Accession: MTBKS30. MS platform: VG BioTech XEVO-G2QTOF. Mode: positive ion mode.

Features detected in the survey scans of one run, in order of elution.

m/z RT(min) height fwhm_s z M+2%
206.082 4.00 6.1e2 2 - -
476.227 4.00 4.7e2 1 - -
622.274 4.01 1.1e3 1 1 -
206.078 4.01 5.8e2 1 - -
579.202 4.01 1.3e3 1 - -
609.299 4.02 5.2e2 1 - -
612.154 4.02 8.4e2 1 - -
304.056 4.02 4.8e2 1 - -
612.171 4.02 1.1e3 1 - -
606.270 4.02 9.5e2 2 - -
191.140 4.02 8.7e2 1 - -
321.140 4.02 8.0e2 1 - -
249.112 4.02 5.9e2 2 - -
304.052 4.03 4.9e2 1 - -
810.346 4.03 6.5e2 1 1 -
688.258 4.03 5.0e2 1 - -
638.269 4.03 4.8e2 1 - -
590.281 4.03 4.7e2 1 - -
158.003 4.03 5.4e2 2 - -
622.268 4.03 1.4e3 3 - -
810.354 4.03 5.0e2 1 1 -
604.259 4.04 9.7e2 5 - -
465.108 4.04 8.5e2 1 - -
599.226 4.04 6.6e2 0 - -
623.273 4.04 5.5e2 2 - -
339.104 4.04 5.4e2 0 - -
590.286 4.04 5.6e2 1 - -
158.961 4.05 1.1e3 12 - -
612.173 4.05 7.0e2 1 - -
599.216 4.05 5.2e2 2 - -
609.305 4.05 4.6e2 1 - -
604.247 4.05 8.6e2 3 - -
339.108 4.05 7.9e2 2 - -
752.331 4.05 1.5e3 2 - -
605.265 4.05 4.7e2 1 - -
626.297 4.06 5.3e2 1 - -
169.085 4.06 9.4e2 4 - -
226.180 4.06 8.8e2 3 - -
467.236 4.06 7.2e2 2 - -
610.305 4.06 4.9e2 2 - -
173.131 4.08 9.0e2 2 - -
395.331 4.08 8.8e2 2 1 -
756.355 4.08 7.8e2 1 - -
325.114 4.08 5.8e2 2 - -
429.336 4.08 5.8e2 2 - -
329.247 4.08 1.0e3 2 - -
311.236 4.08 9.1e2 2 - -
756.328 4.09 6.3e2 1 - -
311.238 4.09 8.0e2 2 - -
411.326 4.09 8.0e2 3 - -
591.388 4.09 1.3e3 2 - -
411.319 4.09 7.0e2 1 - -
235.132 4.09 7.4e2 3 - -
377.320 4.09 1.1e3 3 - -
413.340 4.09 1.0e3 3 - -
603.357 4.09 6.9e2 2 - -
505.252 4.09 5.7e2 2 - -
253.144 4.09 1.1e3 3 1 -
476.191 4.09 8.7e2 3 - -
611.151 4.09 8.2e2 1 - -
393.314 4.09 7.0e2 2 - -
173.133 4.09 5.6e2 1 - -
137.096 4.10 9.7e2 3 - -
441.297 4.10 7.0e2 2 - -
289.165 4.10 6.8e2 2 - -
423.289 4.10 6.5e2 2 - -
643.296 4.10 4.7e2 2 - -
227.164 4.10 1.4e3 3 - -
735.312 4.10 5.6e2 3 - -
642.295 4.10 1.0e3 2 - -
139.077 4.10 6.2e2 2 - -
555.365 4.11 5.4e2 1 - -
434.273 4.11 5.0e2 1 - -
504.255 4.11 1.3e3 1 - -
210.158 4.11 7.4e2 2 - -
169.088 4.11 6.1e2 1 - -
621.366 4.11 5.6e2 2 - -
551.243 4.11 7.2e2 3 - -
211.168 4.11 5.2e2 3 - -
451.116 4.11 5.1e2 1 - -
933.268 4.12 1.2e3 2 - -
756.339 4.12 1.1e3 1 - -
934.255 4.12 4.6e2 1 - -
1185.371 4.12 6.2e2 1 - -
487.263 4.12 5.0e2 1 - -
233.116 4.12 5.4e2 2 - -
642.290 4.12 6.1e2 1 - -
504.242 4.12 5.3e2 2 - -
158.002 4.13 5.3e2 0 - -
110.020 4.13 4.7e2 1 - -
499.233 4.13 6.3e2 1 - -
603.363 4.13 5.3e2 1 - -
301.179 4.13 8.3e2 2 - -
1185.387 4.13 5.8e2 2 - -
756.351 4.13 5.4e2 1 - -
339.105 4.14 5.3e2 1 - -
319.190 4.14 1.0e3 3 1 -
133.101 4.14 8.8e2 2 - -
590.283 4.14 5.9e2 2 - -
485.254 4.15 6.4e2 2 - -
626.287 4.15 6.2e2 3 - -
476.190 4.15 7.8e2 2 1 -
301.183 4.15 5.4e2 1 - -
314.136 4.15 6.3e2 3 - -
590.276 4.15 5.2e2 1 - -
592.295 4.16 1.1e3 3 - -
339.106 4.16 6.5e2 2 - -
422.200 4.16 6.9e2 3 - -
225.149 4.16 6.0e2 3 - -
485.249 4.16 4.8e2 2 - -
607.276 4.16 9.1e2 3 - -
592.282 4.17 5.5e2 2 1 -
213.185 4.19 6.8e2 3 - -
622.269 4.19 4.8e2 3 - -
419.189 4.19 5.4e2 3 - -
1196.398 4.20 7.0e2 0 1 50
598.176 4.20 1.3e3 3 - -
372.209 4.20 1.2e3 3 - -
485.252 4.20 6.6e2 1 - -
624.281 4.20 5.0e2 1 - -
565.208 4.20 1.1e3 1 1 -
501.247 4.20 1.1e3 4 - -
609.294 4.20 8.2e2 4 - -
207.139 4.20 7.3e2 2 - -
598.205 4.21 5.2e2 1 - -
213.186 4.21 4.8e2 1 - -
1119.479 4.21 1.3e3 2 1 -
181.049 4.21 1.1e3 3 - -
505.272 4.21 5.8e2 1 - -
1196.405 4.21 6.7e2 1 - -
579.194 4.21 6.0e2 1 - -
1203.440 4.21 5.0e2 1 - -
1119.495 4.22 9.7e2 1 - -
535.276 4.22 9.2e2 2 - -
1183.458 4.22 6.7e2 1 - -
599.205 4.22 5.8e2 1 - -
1135.486 4.22 5.4e2 2 - -
186.089 4.22 5.6e2 1 - -
186.080 4.22 5.4e2 1 - -
1123.502 4.22 4.9e2 1 1 -
135.117 4.22 6.5e2 2 - -
468.249 4.22 6.2e2 1 - -
374.225 4.22 5.2e2 3 - -
499.227 4.22 4.8e2 1 - -
1216.440 4.22 7.4e2 1 - -
1085.494 4.22 5.1e2 1 - -
1195.378 4.22 6.8e2 1 1 35
598.197 4.22 6.8e2 1 - -
1215.467 4.22 5.4e2 1 - -
598.214 4.23 5.0e2 1 - -
1215.431 4.23 1.3e3 3 - -
125.060 4.23 7.2e2 2 - -
1204.479 4.23 6.1e2 1 - -
1165.401 4.23 5.8e2 1 - -
1067.486 4.23 5.0e2 2 - -
283.170 4.23 1.5e3 3 - -
1165.427 4.23 1.3e3 1 1 -
1123.520 4.23 6.2e2 1 - -
431.223 4.23 1.2e3 3 - -
301.177 4.23 1.2e3 1 1 -
1119.463 4.23 6.9e2 1 - -
468.256 4.23 5.1e2 1 - -
399.150 4.23 5.0e2 3 - -
265.159 4.23 8.0e2 4 - -
1217.443 4.23 7.0e2 3 - -
1135.471 4.23 6.9e2 1 - -
469.252 4.23 5.2e2 2 - -
1165.470 4.24 6.0e2 1 - -
597.213 4.24 5.9e2 1 - -
107.049 4.24 4.6e2 5 - -
1068.473 4.24 7.5e2 3 - -
1067.454 4.24 7.0e2 1 - -
406.203 4.24 6.5e2 2 - -
450.234 4.24 5.6e2 3 - -
1166.439 4.24 1.3e3 3 - -
301.180 4.24 1.1e3 5 - -
591.284 4.24 6.1e2 3 - -
382.140 4.24 5.3e2 2 - -
1085.469 4.24 9.7e2 2 1 -
767.297 4.25 6.1e2 3 - -
1184.443 4.25 1.3e3 3 - -
1067.469 4.25 1.1e3 4 - -
626.189 4.25 1.1e3 1 - -
1167.433 4.25 5.8e2 3 1 -
449.233 4.25 1.5e3 4 - -
566.217 4.25 9.5e2 3 - -
1086.491 4.25 8.8e2 1 1 -
1165.440 4.25 1.4e3 3 - -
1183.467 4.25 1.2e3 2 - -
468.247 4.25 9.5e2 3 - -
626.168 4.25 7.2e2 1 - -
665.205 4.25 5.8e2 1 - -
227.164 4.25 4.7e2 3 - -
405.282 4.26 7.4e2 2 - -
168.073 4.26 6.9e2 4 - -
1105.483 4.26 6.6e2 1 - -
140.078 4.26 1.2e3 5 - -
596.186 4.26 5.6e2 1 - -
111.080 4.26 5.3e2 4 - -
207.138 4.26 7.9e2 6 - -
